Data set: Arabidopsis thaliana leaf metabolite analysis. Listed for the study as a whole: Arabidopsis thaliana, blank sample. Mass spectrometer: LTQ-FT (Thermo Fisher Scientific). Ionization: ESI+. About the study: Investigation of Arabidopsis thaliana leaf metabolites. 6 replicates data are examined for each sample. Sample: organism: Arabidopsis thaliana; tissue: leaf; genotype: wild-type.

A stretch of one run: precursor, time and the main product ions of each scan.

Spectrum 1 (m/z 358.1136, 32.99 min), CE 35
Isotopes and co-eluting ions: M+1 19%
207.0557; 999 / 208.1083; 35 / 339.8275; 33 / 340.7541; 215

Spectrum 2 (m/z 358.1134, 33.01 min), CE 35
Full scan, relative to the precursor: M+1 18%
207.0784; 999 / 208.1792; 28 / 339.7275; 23 / 340.6507; 253

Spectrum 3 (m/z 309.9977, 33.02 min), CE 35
174.9470; 39 / 177.0162; 59 / 201.9689; 128 / 203.0420; 42 / 203.9738; 207 /
208.1478; 76 / 209.1318; 107 / 210.1188; 55 / 225.0441; 40 / 240.0869; 37 /
244.0285; 376 / 245.0747; 266 / 246.0708; 684 / 247.1932; 160 / 266.1012; 58 /
267.1534; 80 / 267.9400; 580 / 268.9957; 66 / 280.0302; 68 / 281.1109; 196 /
282.0164; 999 / 282.9554; 130

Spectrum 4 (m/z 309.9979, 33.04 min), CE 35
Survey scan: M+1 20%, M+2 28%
175.0435; 66 / 177.1849; 57 / 202.0047; 156 / 202.9832; 41 / 204.0801; 222 /
208.1692; 65 / 209.1167; 118 / 210.1525; 45 / 211.1634; 37 / 240.0358; 40 /
244.0340; 479 / 245.1134; 268 / 246.0305; 619 / 247.1698; 163 / 265.9985; 51 /
266.9803; 61 / 267.9244; 674 / 269.0341; 60 / 280.0277; 146 / 281.1594; 207 /
281.9791; 999 / 283.1027; 117

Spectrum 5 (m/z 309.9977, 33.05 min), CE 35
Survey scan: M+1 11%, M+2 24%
175.0490; 49 / 177.1225; 76 / 201.9865; 115 / 202.9721; 49 / 203.9898; 239 /
208.1664; 68 / 209.2024; 103 / 210.1726; 42 / 211.0899; 39 / 225.0546; 37 /
240.0537; 43 / 244.0333; 392 / 245.0238; 230 / 246.0467; 678 / 247.0808; 186 /
267.1890; 105 / 268.0023; 583 / 269.0577; 51 / 280.0367; 91 / 281.1309; 146 /
282.0381; 999 / 283.0635; 150

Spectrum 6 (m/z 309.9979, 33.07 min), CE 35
175.1255; 61 / 177.1100; 71 / 180.1542; 32 / 202.0504; 129 / 203.1788; 48 /
204.0839; 189 / 208.0746; 47 / 209.0848; 82 / 210.2700; 43 / 211.1139; 41 /
240.0251; 27 / 244.0654; 366 / 245.0786; 203 / 246.0649; 593 / 247.1187; 203 /
265.9592; 34 / 267.1308; 93 / 268.0208; 587 / 269.0381; 60 / 281.0416; 139 /
282.0514; 999 / 283.1518; 83

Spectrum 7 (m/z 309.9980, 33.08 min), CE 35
175.1348; 41 / 177.1275; 57 / 180.1626; 38 / 202.0285; 144 / 203.1604; 62 /
203.9898; 183 / 208.0280; 52 / 209.0744; 84 / 210.0556; 48 / 211.2148; 29 /
244.0390; 368 / 245.0767; 189 / 246.0592; 563 / 247.0456; 176 / 265.9619; 39 /
267.0965; 100 / 267.9079; 582 / 268.9318; 52 / 279.9912; 91 / 280.9509; 117 /
281.9348; 999 / 283.0432; 108

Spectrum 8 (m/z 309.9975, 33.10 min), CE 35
175.0682; 63 / 177.1088; 98 / 202.0492; 137 / 203.0035; 44 / 203.9917; 276 /
208.0955; 50 / 209.0372; 108 / 210.0723; 74 / 211.1512; 54 / 239.9270; 44 /
244.0756; 368 / 245.0789; 211 / 246.0791; 726 / 247.0780; 192 / 265.9593; 35 /
267.1373; 90 / 267.9375; 697 / 268.9852; 62 / 279.9988; 55 / 281.1997; 233 /
282.0004; 999 / 283.1118; 102

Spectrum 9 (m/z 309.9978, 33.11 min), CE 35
175.0401; 51 / 177.1269; 70 / 180.1299; 30 / 202.0814; 130 / 203.9967; 207 /
208.0933; 76 / 209.0815; 86 / 210.0700; 32 / 211.1875; 45 / 239.9474; 36 /
244.0243; 380 / 245.0462; 194 / 246.0483; 595 / 247.1125; 140 / 266.0600; 51 /
267.0728; 62 / 267.9434; 534 / 268.9995; 43 / 280.0482; 74 / 281.0500; 146 /
282.0203; 999 / 283.0185; 112

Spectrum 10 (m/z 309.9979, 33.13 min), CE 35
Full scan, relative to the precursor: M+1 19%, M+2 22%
175.0382; 40 / 177.0430; 62 / 202.0166; 120 / 203.0332; 43 / 203.9740; 248 /
208.0672; 80 / 209.0546; 115 / 210.1514; 54 / 211.1382; 50 / 240.1542; 31 /
244.0346; 369 / 245.0327; 185 / 246.0189; 619 / 247.1184; 188 / 265.9876; 42 /
267.1892; 108 / 267.9937; 629 / 268.9314; 56 / 280.0823; 71 / 281.1128; 179 /
282.0345; 999 / 283.0034; 109

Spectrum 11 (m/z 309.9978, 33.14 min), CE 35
174.9415; 40 / 177.0277; 65 / 180.1180; 37 / 202.0692; 130 / 203.2193; 47 /
204.0095; 181 / 208.1211; 65 / 209.1620; 99 / 210.1482; 37 / 211.1024; 31 /
244.0128; 392 / 245.0503; 172 / 246.0365; 650 / 247.1147; 190 / 266.0543; 38 /
266.9920; 55 / 268.0054; 570 / 269.0055; 68 / 280.0507; 37 / 280.9858; 126 /
281.9701; 999 / 283.0540; 93

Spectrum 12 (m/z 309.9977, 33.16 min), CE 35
175.0255; 58 / 177.0802; 82 / 180.0000; 39 / 202.0441; 168 / 203.1418; 41 /
204.0184; 234 / 208.0743; 91 / 209.0671; 121 / 210.1041; 69 / 240.0721; 39 /
244.0371; 473 / 245.0745; 244 / 246.0544; 728 / 247.1423; 185 / 265.9888; 46 /
267.1472; 94 / 267.9709; 691 / 269.0378; 46 / 279.9680; 123 / 281.1961; 177 /
282.0382; 999 / 283.0823; 128

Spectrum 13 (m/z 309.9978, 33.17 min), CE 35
174.9826; 58 / 177.0540; 74 / 180.1749; 30 / 182.2135; 24 / 202.1297; 126 /
203.1506; 32 / 204.0412; 179 / 208.0700; 82 / 209.0696; 67 / 210.1235; 54 /
240.0986; 25 / 244.0585; 344 / 245.0642; 223 / 246.0916; 636 / 247.0871; 151 /
266.9728; 77 / 267.9094; 604 / 269.0835; 44 / 279.8864; 27 / 281.0139; 160 /
281.9979; 999 / 283.1123; 111

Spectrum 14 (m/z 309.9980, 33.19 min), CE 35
175.0220; 31 / 177.0295; 71 / 201.9782; 119 / 202.9282; 32 / 204.0942; 208 /
208.0111; 55 / 209.1492; 72 / 210.1507; 45 / 211.2015; 32 / 240.0724; 24 /
243.9622; 285 / 245.0212; 176 / 246.0316; 623 / 247.1550; 155 / 265.9940; 31 /
267.1121; 95 / 268.0128; 541 / 269.0327; 40 / 280.0170; 30 / 281.0155; 122 /
281.9891; 999 / 283.0931; 89

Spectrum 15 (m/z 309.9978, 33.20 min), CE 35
175.0674; 42 / 177.0961; 68 / 180.2058; 36 / 201.9986; 123 / 204.0323; 179 /
208.1269; 52 / 209.1545; 74 / 210.2172; 36 / 211.2006; 34 / 240.0951; 34 /
244.0195; 343 / 245.1037; 203 / 246.0858; 677 / 247.1125; 179 / 265.9342; 34 /
267.2508; 96 / 267.9619; 595 / 269.0002; 39 / 280.0360; 71 / 281.1201; 140 /
282.0068; 999 / 283.0164; 124

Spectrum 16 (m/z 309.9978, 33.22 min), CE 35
175.1039; 54 / 176.9695; 56 / 202.0563; 129 / 202.9789; 35 / 203.9415; 233 /
208.1319; 65 / 209.2037; 83 / 210.1497; 46 / 211.1576; 41 / 240.0161; 39 /
244.0042; 358 / 245.0237; 254 / 246.0223; 687 / 247.1368; 198 / 266.1594; 23 /
266.9768; 61 / 267.9211; 634 / 269.0233; 61 / 279.9648; 45 / 280.9871; 129 /
281.9929; 999 / 283.0859; 98

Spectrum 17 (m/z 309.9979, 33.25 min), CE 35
175.1439; 39 / 177.1359; 58 / 202.0143; 133 / 203.0322; 54 / 204.0772; 217 /
208.0832; 52 / 209.0508; 108 / 210.0181; 64 / 211.0762; 42 / 240.0108; 31 /
244.0560; 358 / 245.0815; 230 / 246.0653; 737 / 247.0757; 181 / 265.9481; 30 /
267.1085; 92 / 267.9412; 605 / 268.9805; 79 / 279.9205; 82 / 281.2139; 200 /
282.0039; 999 / 283.1453; 123

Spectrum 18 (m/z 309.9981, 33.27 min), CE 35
175.1340; 50 / 177.0535; 73 / 202.0116; 160 / 203.1964; 54 / 203.9897; 223 /
208.1247; 69 / 209.1602; 91 / 210.1973; 46 / 211.1089; 35 / 225.0446; 34 /
244.0326; 457 / 245.0628; 260 / 246.0403; 634 / 247.1559; 173 / 265.9663; 60 /
267.0779; 80 / 268.0166; 664 / 268.9417; 70 / 279.9790; 97 / 281.1486; 140 /
282.0087; 999 / 283.1029; 125

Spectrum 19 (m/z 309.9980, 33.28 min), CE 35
175.0731; 51 / 177.1242; 76 / 180.1803; 33 / 201.9642; 144 / 203.0386; 55 /
204.0856; 240 / 208.1891; 43 / 209.1419; 90 / 210.1847; 31 / 211.1183; 30 /
244.0109; 423 / 245.1562; 278 / 246.0859; 599 / 247.1300; 156 / 266.2283; 48 /
267.1060; 81 / 267.9332; 596 / 268.9800; 58 / 279.9966; 83 / 281.1623; 173 /
281.9996; 999 / 283.1069; 118

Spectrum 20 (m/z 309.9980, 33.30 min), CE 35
175.0335; 35 / 177.0786; 85 / 202.0162; 120 / 203.0411; 43 / 203.9584; 220 /
208.0934; 52 / 209.1288; 67 / 210.1161; 43 / 211.1323; 54 / 225.0782; 27 /
244.0253; 310 / 245.0262; 237 / 246.0431; 578 / 246.9970; 165 / 266.2209; 35 /
267.0939; 61 / 267.9273; 521 / 268.9926; 49 / 279.9727; 31 / 281.1489; 185 /
282.0008; 999 / 283.1240; 89

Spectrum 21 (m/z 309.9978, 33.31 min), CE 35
175.1475; 37 / 177.0771; 81 / 202.0606; 157 / 203.0710; 46 / 204.0259; 239 /
208.0886; 67 / 209.0947; 118 / 210.1432; 44 / 211.1479; 40 / 240.0603; 41 /
244.0918; 422 / 245.1074; 257 / 246.1031; 739 / 247.0697; 203 / 265.9286; 49 /
266.8793; 66 / 267.9202; 785 / 269.0089; 63 / 279.9767; 110 / 281.1938; 256 /
281.9888; 999 / 283.0193; 112

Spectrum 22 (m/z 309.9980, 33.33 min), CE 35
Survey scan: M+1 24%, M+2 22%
175.1235; 54 / 177.1271; 68 / 202.0823; 154 / 203.0309; 44 / 204.0924; 237 /
208.1287; 57 / 209.1549; 108 / 210.1324; 60 / 211.1011; 44 / 240.0449; 42 /
244.0883; 431 / 245.0783; 214 / 246.0624; 690 / 247.0376; 173 / 266.0115; 42 /
267.1070; 128 / 267.9363; 633 / 269.0226; 55 / 279.9803; 92 / 281.1887; 239 /
282.0043; 999 / 283.1110; 122

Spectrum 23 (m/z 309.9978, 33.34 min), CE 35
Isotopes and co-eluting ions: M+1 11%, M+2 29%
175.1084; 56 / 177.0890; 95 / 202.0854; 115 / 203.0506; 38 / 204.0508; 220 /
208.0718; 68 / 209.0696; 85 / 210.1340; 56 / 211.0632; 41 / 240.0361; 50 /
244.0508; 333 / 245.0291; 253 / 246.0151; 634 / 247.0239; 176 / 265.8868; 40 /
267.1102; 82 / 267.9473; 594 / 269.0029; 67 / 279.9422; 66 / 281.2152; 172 /
282.0179; 999 / 283.1212; 133

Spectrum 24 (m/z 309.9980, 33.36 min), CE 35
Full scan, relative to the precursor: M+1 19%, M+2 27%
175.0410; 50 / 177.1098; 72 / 180.1213; 41 / 202.0879; 140 / 202.9722; 54 /
204.0475; 223 / 208.1996; 63 / 209.1097; 93 / 210.0747; 39 / 211.2238; 35 /
244.0461; 346 / 245.0738; 231 / 246.0622; 633 / 247.0470; 150 / 266.1291; 31 /
267.1311; 94 / 267.9757; 630 / 269.0734; 64 / 280.0233; 51 / 281.1339; 160 /
282.0353; 999 / 283.1085; 126

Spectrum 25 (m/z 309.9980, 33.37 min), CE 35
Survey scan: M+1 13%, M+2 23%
175.0430; 45 / 177.1429; 47 / 201.9810; 130 / 203.0000; 45 / 203.9920; 182 /
208.1170; 62 / 209.0255; 109 / 210.1788; 55 / 211.2313; 28 / 240.0524; 26 /
244.0554; 320 / 245.1102; 202 / 246.0605; 509 / 247.1174; 166 / 265.8535; 34 /
267.0684; 117 / 267.9191; 516 / 268.9500; 51 / 280.0093; 54 / 280.9619; 115 /
281.9817; 999 / 283.0033; 80

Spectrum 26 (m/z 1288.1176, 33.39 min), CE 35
609.1627; 456 / 810.9320; 687 / 811.6860; 456 / 829.3035; 247 / 1125.4520; 261 /
1162.6752; 354 / 1179.2743; 342 / 1181.8442; 376 / 1183.5570; 309 / 1191.5370; 597 /
1194.1930; 283 / 1219.4362; 333 / 1249.7789; 992 / 1250.7629; 456 / 1252.1223; 770 /
1255.7327; 271 / 1258.6917; 673 / 1261.6238; 346 / 1262.6647; 567 / 1264.2887; 270 /
1268.6377; 634 / 1269.9331; 999

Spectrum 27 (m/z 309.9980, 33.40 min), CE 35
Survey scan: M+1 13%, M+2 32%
175.1299; 43 / 177.0989; 92 / 201.9673; 133 / 203.0265; 34 / 204.0865; 215 /
205.1221; 36 / 208.1857; 52 / 209.0481; 65 / 210.0045; 56 / 211.1721; 38 /
244.0706; 337 / 245.0503; 196 / 246.0578; 668 / 247.1181; 186 / 265.8701; 44 /
266.9451; 73 / 267.9182; 593 / 268.9764; 51 / 280.0782; 36 / 280.9845; 124 /
281.9889; 999 / 283.0021; 135

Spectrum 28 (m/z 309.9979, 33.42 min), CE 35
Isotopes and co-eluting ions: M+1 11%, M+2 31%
175.1295; 41 / 176.9211; 70 / 180.1529; 26 / 202.1301; 145 / 203.0294; 35 /
204.0740; 214 / 208.0740; 50 / 208.9910; 110 / 210.0461; 48 / 239.9468; 46 /
244.0555; 339 / 245.0317; 187 / 246.0853; 659 / 247.1822; 172 / 266.0423; 51 /
267.2727; 113 / 267.9245; 570 / 269.0099; 58 / 280.0180; 34 / 280.9662; 123 /
281.9819; 999 / 283.0797; 129

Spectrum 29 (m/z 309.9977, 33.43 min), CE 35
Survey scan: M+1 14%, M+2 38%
175.0955; 36 / 176.0322; 35 / 177.1315; 96 / 202.0442; 105 / 202.9898; 43 /
203.9794; 187 / 208.0886; 53 / 209.1515; 90 / 210.1299; 49 / 211.1588; 45 /
242.1097; 29 / 244.0401; 342 / 245.0161; 211 / 246.0624; 664 / 247.1405; 171 /
267.0291; 93 / 268.0156; 621 / 268.9461; 66 / 280.0165; 32 / 281.0170; 134 /
281.9814; 999 / 283.0432; 125

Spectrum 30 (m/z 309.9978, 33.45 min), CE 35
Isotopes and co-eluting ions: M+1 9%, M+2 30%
175.0072; 83 / 177.1165; 76 / 201.9872; 137 / 203.1484; 54 / 204.0240; 200 /
205.0024; 36 / 208.1414; 52 / 209.1467; 107 / 210.0853; 63 / 211.1643; 43 /
239.9572; 46 / 244.0316; 352 / 245.0622; 225 / 246.0519; 632 / 247.0887; 168 /
266.8984; 49 / 267.8906; 736 / 268.9574; 57 / 280.1513; 55 / 281.1531; 171 /
281.9504; 999 / 283.0673; 135

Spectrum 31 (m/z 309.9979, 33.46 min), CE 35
175.0142; 45 / 177.0010; 54 / 202.0092; 138 / 203.2181; 39 / 203.9623; 172 /
208.1185; 52 / 209.2067; 82 / 210.1380; 39 / 211.1801; 33 / 240.0458; 29 /
244.0078; 296 / 245.0115; 232 / 245.9943; 693 / 247.0341; 146 / 265.9607; 39 /
267.1425; 67 / 267.9512; 537 / 268.9956; 44 / 280.0188; 65 / 281.0504; 141 /
282.0162; 999 / 283.0677; 107

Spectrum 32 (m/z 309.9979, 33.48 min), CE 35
174.9366; 41 / 177.1145; 78 / 202.0332; 153 / 203.0891; 52 / 204.0861; 224 /
208.1609; 68 / 209.1347; 96 / 210.0856; 62 / 211.0387; 40 / 240.0693; 37 /
244.0585; 431 / 245.0424; 260 / 246.0367; 744 / 247.1404; 159 / 265.8868; 42 /
267.1992; 98 / 268.0157; 605 / 269.1441; 66 / 280.0016; 45 / 281.1595; 153 /
282.0307; 999 / 282.9993; 152

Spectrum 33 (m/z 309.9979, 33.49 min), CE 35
175.1446; 72 / 177.0807; 89 / 180.1737; 35 / 202.0588; 131 / 203.0799; 61 /
204.0615; 225 / 208.0610; 69 / 209.0549; 124 / 210.0730; 74 / 239.9622; 49 /
244.0511; 381 / 245.0818; 255 / 246.0707; 779 / 247.0575; 204 / 265.9384; 50 /
267.1268; 102 / 268.0296; 678 / 269.0468; 58 / 280.1508; 69 / 281.1314; 173 /
281.9824; 999 / 283.1535; 91

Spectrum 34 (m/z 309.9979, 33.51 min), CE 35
175.0001; 65 / 177.0117; 72 / 201.9890; 125 / 202.9860; 38 / 204.0227; 233 /
205.1453; 31 / 208.1275; 68 / 209.1346; 85 / 210.0777; 34 / 211.1516; 54 /
244.0795; 378 / 245.0580; 190 / 246.0357; 586 / 247.1453; 194 / 266.0124; 30 /
267.1051; 88 / 267.8950; 634 / 268.9644; 59 / 279.9720; 67 / 280.9747; 139 /
281.9491; 999 / 282.9669; 113

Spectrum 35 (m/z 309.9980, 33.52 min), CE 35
175.1114; 50 / 177.0717; 99 / 202.0643; 138 / 203.0098; 36 / 204.0610; 254 /
208.0296; 88 / 209.1816; 101 / 210.1185; 58 / 211.1194; 34 / 240.0976; 37 /
244.0411; 426 / 245.0893; 233 / 246.0181; 730 / 247.1274; 193 / 266.3186; 30 /
267.2426; 123 / 267.9709; 659 / 269.0502; 66 / 280.0089; 38 / 281.0612; 186 /
282.0074; 999 / 283.1329; 98

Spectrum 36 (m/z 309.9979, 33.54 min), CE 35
175.0140; 46 / 176.9965; 76 / 202.1432; 117 / 202.9820; 38 / 203.9249; 199 /
208.0869; 49 / 209.1017; 86 / 210.0824; 51 / 211.1853; 41 / 224.9997; 34 /
240.1178; 35 / 244.0618; 342 / 245.0637; 180 / 246.0061; 592 / 247.0067; 169 /
267.0059; 68 / 268.0306; 652 / 268.9602; 43 / 280.0287; 44 / 281.0008; 119 /
282.0770; 999 / 283.0877; 85

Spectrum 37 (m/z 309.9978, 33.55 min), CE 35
174.9916; 52 / 177.0652; 62 / 180.1226; 36 / 202.0251; 148 / 203.0469; 52 /
204.0590; 205 / 208.0431; 61 / 209.2174; 107 / 210.1925; 57 / 239.9185; 35 /
244.0187; 370 / 245.0022; 209 / 246.0321; 672 / 247.0861; 181 / 265.8956; 39 /
266.9735; 83 / 267.9349; 611 / 268.9316; 47 / 280.0367; 65 / 281.1840; 182 /
282.0155; 999 / 283.1318; 141

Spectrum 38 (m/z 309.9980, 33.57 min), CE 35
175.0546; 44 / 177.0188; 79 / 201.9647; 145 / 203.0369; 44 / 203.9828; 220 /
208.2397; 75 / 209.1882; 102 / 210.1855; 47 / 211.2354; 43 / 240.0013; 39 /
244.0144; 367 / 245.0925; 219 / 246.0681; 656 / 247.2031; 177 / 266.1077; 36 /
266.9812; 70 / 267.9594; 705 / 268.9382; 65 / 280.2305; 73 / 281.1257; 146 /
282.0418; 999 / 283.0173; 132

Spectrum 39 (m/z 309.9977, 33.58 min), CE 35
175.0542; 34 / 177.1125; 69 / 202.0300; 143 / 203.1946; 39 / 204.0640; 206 /
208.1648; 75 / 209.1399; 105 / 210.1843; 52 / 211.2220; 38 / 240.1256; 48 /
244.0264; 333 / 245.0055; 245 / 246.0221; 606 / 247.0134; 180 / 265.9532; 37 /
266.9395; 88 / 267.9712; 708 / 269.0647; 67 / 280.0740; 47 / 281.2065; 176 /
282.0288; 999 / 283.0204; 91

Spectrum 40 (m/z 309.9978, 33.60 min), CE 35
175.0950; 44 / 177.1040; 68 / 202.0261; 167 / 203.0830; 54 / 203.9624; 255 /
204.9816; 43 / 208.1302; 64 / 209.1513; 105 / 210.1190; 44 / 211.0792; 49 /
240.0055; 39 / 244.0435; 370 / 245.2035; 284 / 246.0981; 622 / 247.1194; 213 /
266.0163; 39 / 267.7991; 796 / 269.0280; 77 / 279.9289; 58 / 281.2095; 272 /
281.9677; 999 / 283.0759; 144

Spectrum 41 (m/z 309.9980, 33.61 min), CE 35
175.0052; 48 / 176.9984; 78 / 202.0661; 144 / 202.9865; 37 / 204.0362; 194 /
208.1248; 69 / 209.0872; 66 / 210.0611; 41 / 211.2212; 42 / 240.0282; 44 /
244.0282; 384 / 245.0752; 231 / 246.0225; 686 / 247.0369; 156 / 266.0400; 54 /
266.9734; 78 / 267.9659; 661 / 269.0269; 62 / 280.0445; 47 / 281.1628; 182 /
282.0282; 999 / 283.0130; 120

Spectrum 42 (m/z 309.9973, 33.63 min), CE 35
175.0760; 53 / 177.1015; 95 / 180.1854; 53 / 202.1342; 157 / 203.0987; 32 /
203.9966; 240 / 208.2244; 60 / 209.2208; 115 / 210.1858; 47 / 211.2292; 49 /
225.0623; 23 / 244.0692; 339 / 245.0599; 204 / 246.0578; 746 / 247.0527; 188 /
267.0885; 102 / 267.9639; 663 / 268.9979; 66 / 279.9952; 32 / 282.1326; 999 /
283.0505; 135 / 291.1887; 24

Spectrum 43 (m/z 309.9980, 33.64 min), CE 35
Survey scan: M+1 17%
175.0372; 60 / 177.0508; 87 / 202.0271; 137 / 203.0434; 38 / 204.0900; 191 /
208.0608; 83 / 209.0801; 91 / 210.1683; 58 / 211.1580; 47 / 239.9578; 45 /
244.0546; 403 / 245.0340; 194 / 246.0534; 630 / 247.1341; 165 / 265.9851; 41 /
266.9667; 67 / 267.9301; 654 / 269.0040; 60 / 280.0286; 73 / 281.1688; 166 /
282.0122; 999 / 283.0595; 138

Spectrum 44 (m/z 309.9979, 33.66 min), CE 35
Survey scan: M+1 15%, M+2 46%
175.0788; 41 / 177.0967; 66 / 202.1037; 123 / 203.0582; 47 / 204.0633; 201 /
208.0854; 43 / 209.0453; 87 / 210.0789; 61 / 211.1640; 39 / 240.0541; 27 /
244.0502; 283 / 245.0604; 195 / 246.0188; 602 / 247.0648; 168 / 265.8680; 30 /
267.1238; 116 / 267.9484; 534 / 269.0171; 53 / 280.2596; 50 / 281.0792; 128 /
282.0384; 999 / 283.1047; 101

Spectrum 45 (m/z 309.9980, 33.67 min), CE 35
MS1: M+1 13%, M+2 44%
174.9207; 45 / 177.0677; 75 / 180.1311; 29 / 202.0251; 123 / 203.1380; 44 /
203.9724; 185 / 205.0098; 32 / 208.1718; 63 / 209.1298; 71 / 210.1301; 42 /
243.9821; 380 / 245.0806; 237 / 246.0613; 585 / 247.0803; 165 / 265.9745; 35 /
267.0516; 100 / 267.9640; 631 / 268.9148; 64 / 280.1083; 47 / 281.1264; 167 /
282.0312; 999 / 283.1081; 126

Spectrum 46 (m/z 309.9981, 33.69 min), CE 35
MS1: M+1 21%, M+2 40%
175.0866; 33 / 176.9958; 72 / 201.9989; 160 / 203.0029; 29 / 204.0775; 227 /
208.1319; 46 / 209.0733; 74 / 210.1996; 49 / 225.0511; 27 / 240.0496; 29 /
244.0280; 364 / 245.0203; 218 / 246.0290; 631 / 247.1295; 132 / 266.1805; 33 /
267.0545; 100 / 267.9502; 669 / 268.9978; 67 / 279.9847; 32 / 281.0017; 103 /
282.0052; 999 / 283.0717; 98

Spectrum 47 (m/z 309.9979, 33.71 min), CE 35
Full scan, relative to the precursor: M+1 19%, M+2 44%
175.0521; 49 / 177.0264; 63 / 180.1783; 34 / 202.0810; 166 / 203.2211; 41 /
203.9968; 216 / 208.1974; 72 / 209.1198; 129 / 210.0905; 44 / 211.1311; 37 /
240.0370; 58 / 244.0291; 355 / 245.0244; 250 / 246.0286; 730 / 247.1072; 190 /
266.9861; 73 / 268.0357; 707 / 268.9820; 65 / 280.0102; 69 / 281.1937; 253 /
281.9769; 999 / 283.0047; 98

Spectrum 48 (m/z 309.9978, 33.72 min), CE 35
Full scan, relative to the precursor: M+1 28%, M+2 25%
175.0612; 65 / 177.2078; 70 / 180.2043; 35 / 201.9686; 139 / 203.1899; 62 /
204.0707; 203 / 209.1991; 90 / 210.1000; 40 / 211.1692; 35 / 239.9688; 26 /
244.0404; 395 / 245.0786; 211 / 246.0912; 647 / 247.0615; 168 / 265.9921; 44 /
267.0615; 110 / 267.9175; 723 / 269.0327; 67 / 279.9371; 78 / 281.0700; 181 /
281.9656; 999 / 283.0852; 123

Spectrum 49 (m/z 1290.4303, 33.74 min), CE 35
609.2572; 873 / 810.9833; 915 / 1112.4022; 451 / 1170.6370; 748 / 1217.9749; 428 /
1220.3297; 650 / 1235.8488; 483 / 1240.3899; 835 / 1241.3231; 539 / 1243.6779; 498 /
1245.7375; 837 / 1246.9264; 474 / 1251.7295; 560 / 1252.8611; 913 / 1253.9788; 541 /
1262.2896; 787 / 1264.7058; 554 / 1266.0303; 999 / 1267.8994; 456 / 1268.8545; 496 /
1271.9453; 614 / 1273.0989; 633

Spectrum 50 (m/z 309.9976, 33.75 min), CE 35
175.1175; 69 / 177.1015; 70 / 180.1238; 42 / 202.0829; 142 / 203.1165; 34 /
204.0182; 192 / 208.1296; 58 / 209.1748; 119 / 210.0828; 59 / 211.1896; 39 /
244.0438; 418 / 245.0626; 213 / 246.0444; 656 / 247.1503; 165 / 266.0123; 36 /
267.0888; 116 / 267.9038; 581 / 268.9318; 84 / 280.0005; 74 / 280.9738; 122 /
282.0134; 999 / 283.0822; 122

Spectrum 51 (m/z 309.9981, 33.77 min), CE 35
175.0607; 39 / 177.1211; 63 / 202.0429; 125 / 203.1675; 47 / 204.0196; 185 /
208.0592; 34 / 209.1531; 93 / 210.1328; 49 / 225.0572; 31 / 240.0417; 52 /
244.0259; 343 / 245.1882; 261 / 246.0825; 587 / 247.1372; 201 / 265.9796; 27 /
267.0752; 93 / 267.9297; 566 / 269.0229; 61 / 279.9538; 33 / 280.9557; 121 /
281.9515; 999 / 283.0229; 131

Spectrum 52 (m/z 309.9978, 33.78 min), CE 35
175.0400; 42 / 177.0829; 78 / 201.9940; 140 / 203.0910; 41 / 203.9821; 215 /
208.0101; 66 / 209.1107; 95 / 210.1269; 80 / 211.2558; 38 / 224.9396; 36 /
240.0974; 40 / 244.0313; 380 / 245.1013; 263 / 246.0441; 664 / 247.1039; 173 /
267.1320; 66 / 267.9575; 740 / 269.0651; 44 / 279.9177; 48 / 281.1985; 200 /
282.0079; 999 / 283.0698; 125

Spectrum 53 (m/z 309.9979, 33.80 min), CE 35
175.0009; 47 / 177.1108; 56 / 201.9197; 110 / 203.1701; 48 / 204.1007; 193 /
208.1328; 56 / 209.1379; 84 / 210.0508; 50 / 211.2210; 42 / 224.7888; 27 /
239.9278; 38 / 244.0166; 342 / 245.0758; 203 / 246.0693; 603 / 247.1931; 160 /
266.9759; 93 / 267.9153; 547 / 268.9796; 75 / 280.0982; 74 / 281.1267; 150 /
281.9707; 999 / 282.9888; 97

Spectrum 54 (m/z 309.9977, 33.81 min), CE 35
174.9788; 48 / 177.0171; 67 / 201.9813; 101 / 202.9868; 37 / 204.0585; 208 /
208.0580; 55 / 209.0912; 89 / 210.1434; 29 / 211.1912; 31 / 224.9331; 29 /
240.0591; 29 / 244.0708; 362 / 245.0526; 240 / 246.0159; 603 / 247.0788; 157 /
267.0983; 108 / 267.9510; 572 / 269.0085; 55 / 279.9390; 63 / 281.1033; 170 /
282.0412; 999 / 283.0767; 116

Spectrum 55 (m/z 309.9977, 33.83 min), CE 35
175.0517; 59 / 176.9879; 63 / 202.0106; 137 / 203.0638; 45 / 203.9952; 263 /
208.1354; 86 / 209.2219; 83 / 210.1644; 52 / 211.2072; 38 / 240.1342; 30 /
244.0423; 416 / 245.0116; 225 / 246.0380; 632 / 247.0989; 196 / 266.0966; 46 /
267.0190; 78 / 267.9248; 742 / 269.0702; 48 / 280.0326; 86 / 281.2573; 213 /
282.0006; 999 / 283.1156; 140

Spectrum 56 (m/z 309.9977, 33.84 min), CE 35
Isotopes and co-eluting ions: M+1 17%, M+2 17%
175.0860; 59 / 177.1025; 70 / 180.2021; 29 / 202.0126; 170 / 203.2206; 53 /
203.9523; 214 / 208.1425; 42 / 209.0943; 92 / 210.1552; 61 / 211.1267; 51 /
239.9274; 33 / 244.0486; 390 / 245.0980; 259 / 246.0291; 619 / 247.0453; 161 /
267.0530; 86 / 267.9561; 649 / 268.9590; 58 / 280.0028; 47 / 281.0202; 145 /
282.0045; 999 / 283.1035; 109

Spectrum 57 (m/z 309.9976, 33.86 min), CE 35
174.9422; 42 / 177.1065; 85 / 202.0572; 130 / 203.1152; 73 / 204.0595; 202 /
208.1066; 53 / 209.1257; 89 / 210.1743; 54 / 211.0855; 35 / 218.1529; 33 /
239.9990; 28 / 244.0339; 330 / 245.0592; 183 / 246.0333; 649 / 247.0992; 165 /
267.2590; 115 / 267.9729; 719 / 269.0278; 74 / 280.0060; 58 / 281.0377; 169 /
282.0023; 999 / 283.1229; 125

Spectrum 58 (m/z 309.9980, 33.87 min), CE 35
175.1116; 50 / 177.1970; 64 / 180.1618; 35 / 202.0625; 155 / 203.0855; 28 /
204.0017; 220 / 208.1245; 58 / 209.1489; 84 / 210.1293; 53 / 211.1582; 44 /
240.0550; 46 / 243.9969; 354 / 245.0810; 298 / 246.0449; 607 / 247.1555; 185 /
266.1091; 36 / 266.9972; 65 / 267.9258; 651 / 268.9095; 47 / 281.1345; 185 /
281.9989; 999 / 283.0958; 94

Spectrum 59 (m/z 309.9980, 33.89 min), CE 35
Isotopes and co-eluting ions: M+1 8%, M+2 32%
175.0475; 53 / 177.1152; 67 / 180.1649; 32 / 202.0140; 121 / 203.1081; 31 /
204.0374; 212 / 208.1662; 71 / 209.1890; 74 / 210.2291; 45 / 211.1420; 30 /
244.0503; 312 / 245.0498; 234 / 246.0468; 646 / 247.0489; 161 / 266.1883; 38 /
267.2386; 113 / 267.9713; 618 / 268.9532; 54 / 280.0074; 62 / 281.0698; 130 /
282.0046; 999 / 282.9933; 118

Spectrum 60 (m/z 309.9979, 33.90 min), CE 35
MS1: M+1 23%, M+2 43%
175.1493; 42 / 177.0397; 85 / 201.9753; 124 / 203.0144; 50 / 204.0935; 228 /
208.0572; 52 / 209.1211; 89 / 210.1508; 47 / 211.0375; 40 / 240.0302; 37 /
244.0205; 334 / 245.0671; 213 / 246.0747; 576 / 247.1847; 201 / 265.9907; 28 /
267.0156; 69 / 267.8938; 494 / 268.9554; 61 / 280.1169; 33 / 280.9780; 126 /
281.9698; 999 / 283.0958; 87
